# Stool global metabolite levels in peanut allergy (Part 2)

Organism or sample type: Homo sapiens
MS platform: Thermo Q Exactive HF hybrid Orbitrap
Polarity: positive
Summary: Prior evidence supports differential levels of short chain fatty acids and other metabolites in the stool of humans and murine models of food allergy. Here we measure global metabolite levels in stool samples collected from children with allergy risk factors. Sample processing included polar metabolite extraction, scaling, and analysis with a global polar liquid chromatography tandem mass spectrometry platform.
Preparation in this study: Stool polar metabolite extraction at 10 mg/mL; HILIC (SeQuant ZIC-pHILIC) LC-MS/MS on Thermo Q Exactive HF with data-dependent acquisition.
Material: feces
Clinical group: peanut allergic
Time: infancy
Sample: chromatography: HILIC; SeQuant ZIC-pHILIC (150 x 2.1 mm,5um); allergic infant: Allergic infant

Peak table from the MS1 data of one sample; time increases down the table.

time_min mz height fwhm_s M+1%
9.21 275.1221 9.2e4 13 -
9.23 116.0483 4.7e5 6 -
9.23 236.1138 3.7e5 14 -
9.23 211.0702 3.4e5 16 -
9.23 318.1640 2.8e5 15 -
9.23 134.0582 2.0e5 10 -
9.23 302.2088 1.9e5 9 -
9.23 247.1297 1.6e5 17 -
9.23 166.0866 1.3e5 16 -
9.23 272.1349 1.1e5 10 -
9.23 238.1272 1.1e5 26 -
9.23 264.1068 1.0e5 13 -
9.23 215.1382 9.5e4 5 -
9.23 265.1125 9.4e4 9 -
9.23 139.0506 9.2e4 7 -
9.26 148.0972 4.8e5 16 -
9.26 247.1129 4.5e5 20 -
9.26 390.1372 3.4e5 16 27
9.26 133.0327 2.3e5 14 -
9.26 150.0587 1.7e5 4 -
9.26 478.2071 1.5e5 8 -
9.26 497.2000 1.5e5 4 -
9.26 321.1639 1.4e5 14 -
9.26 375.2346 9.1e4 12 -
9.28 211.0720 6.3e5 10 -
9.28 116.1160 3.5e5 7 -
9.28 115.7741 3.2e5 6 -
9.28 279.0996 2.9e5 14 -
9.28 194.1031 2.8e5 19 -
9.28 390.1414 2.7e5 17 34
9.28 194.1014 2.5e5 13 -
9.28 168.0873 1.8e5 12 -
9.28 345.2223 1.7e5 21 -
9.28 167.0920 1.6e5 9 -
9.28 152.1285 1.5e5 10 -
9.28 302.2054 1.5e5 17 -
9.28 321.1670 1.4e5 10 25
9.28 231.0849 1.4e5 21 -
9.28 266.1219 1.4e5 14 -
9.28 308.1333 1.3e5 13 -
